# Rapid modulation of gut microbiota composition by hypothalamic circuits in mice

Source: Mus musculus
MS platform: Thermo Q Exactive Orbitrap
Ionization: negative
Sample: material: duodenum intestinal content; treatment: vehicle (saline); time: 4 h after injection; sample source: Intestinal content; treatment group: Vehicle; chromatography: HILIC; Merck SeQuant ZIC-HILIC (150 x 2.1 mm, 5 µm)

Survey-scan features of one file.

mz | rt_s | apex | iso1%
130.959 | 793 | 5.8e4 | -
135.046 | 793 | 5.4e4 | -
164.837 | 793 | 5.2e4 | -
189.859 | 793 | 4.6e4 | -
224.042 | 796 | 2.2e5 | -
180.974 | 796 | 1.5e5 | -
66.010 | 796 | 1.3e5 | -
233.936 | 796 | 6.0e4 | -
188.057 | 796 | 5.4e4 | -
174.003 | 796 | 4.2e4 | -
245.984 | 799 | 7.5e5 | -
330.142 | 799 | 3.0e5 | -
306.131 | 799 | 2.0e5 | -
182.981 | 799 | 9.7e4 | -
100.041 | 799 | 6.6e4 | -
403.307 | 799 | 4.5e4 | -
91.028 | 802 | 3.6e5 | -
258.038 | 802 | 3.4e5 | -
135.033 | 802 | 3.3e5 | -
133.010 | 802 | 8.6e4 | -
127.005 | 802 | 4.1e4 | -
176.057 | 802 | 3.5e4 | -
273.020 | 806 | 6.0e5 | 7
370.089 | 806 | 4.0e5 | -
319.091 | 806 | 2.6e5 | -
294.069 | 806 | 1.5e5 | -
255.010 | 806 | 1.2e5 | -
354.073 | 806 | 1.0e5 | -
362.051 | 806 | 6.5e4 | -
333.059 | 809 | 5.4e5 | -
292.072 | 809 | 4.7e5 | -
816.307 | 809 | 4.7e5 | -
387.114 | 809 | 2.9e5 | -
75.527 | 809 | 2.8e5 | -
447.095 | 809 | 1.0e5 | -
346.127 | 809 | 8.6e4 | -
152.997 | 809 | 6.0e4 | -
170.047 | 809 | 2.9e4 | -
91.028 | 812 | 2.4e5 | -
169.063 | 812 | 3.2e4 | -
241.012 | 815 | 6.0e5 | -
386.033 | 815 | 2.2e5 | -
90.994 | 815 | 1.4e5 | -
133.020 | 815 | 9.4e4 | -
217.083 | 815 | 3.5e4 | -
161.058 | 818 | 4.3e5 | -
262.104 | 818 | 1.7e5 | -
303.131 | 818 | 1.3e5 | -
156.068 | 818 | 4.2e4 | -
184.073 | 818 | 2.5e4 | -
606.074 | 822 | 4.1e5 | -
229.004 | 822 | 1.1e5 | -
229.938 | 822 | 1.0e5 | -
159.067 | 822 | 5.4e4 | -
229.156 | 822 | 5.3e4 | -
246.988 | 822 | 4.0e4 | -
233.936 | 822 | 4.0e4 | -
197.056 | 822 | 2.8e4 | -
218.079 | 825 | 2.9e5 | -
66.010 | 825 | 1.0e5 | -
248.078 | 825 | 7.3e4 | -
135.972 | 825 | 6.4e4 | -
306.076 | 825 | 6.1e4 | -
319.126 | 825 | 5.1e4 | -
259.104 | 828 | 3.4e5 | -
498.231 | 828 | 7.2e4 | -
322.100 | 828 | 6.2e4 | -
103.005 | 828 | 5.5e4 | -
82.955 | 828 | 4.5e4 | -
266.088 | 828 | 3.5e4 | -
376.278 | 828 | 3.1e4 | -
130.089 | 831 | 8.5e5 | -
711.222 | 831 | 4.8e5 | 24
88.041 | 831 | 2.7e5 | -
116.073 | 831 | 2.3e5 | -
182.998 | 831 | 1.2e5 | -
665.215 | 831 | 8.9e4 | -
254.015 | 831 | 8.2e4 | -
137.106 | 831 | 5.3e4 | -
289.115 | 831 | 3.5e4 | -
163.062 | 831 | 2.7e4 | -
165.032 | 831 | 2.7e4 | -
102.021 | 834 | 1.6e5 | -
155.000 | 834 | 7.5e4 | -
191.057 | 834 | 4.8e4 | -
271.227 | 834 | 3.3e4 | -
126.937 | 838 | 8.5e5 | -
75.009 | 838 | 5.0e5 | -
175.026 | 838 | 2.2e5 | -
295.090 | 838 | 2.2e5 | -
180.974 | 838 | 1.6e5 | -
292.115 | 838 | 1.6e5 | -
301.130 | 838 | 7.9e4 | -
199.020 | 838 | 6.8e4 | -
178.073 | 838 | 5.7e4 | -
90.985 | 838 | 5.7e4 | -
220.962 | 838 | 5.5e4 | -
300.082 | 838 | 4.5e4 | -
141.032 | 838 | 4.2e4 | -
170.872 | 838 | 3.5e4 | -
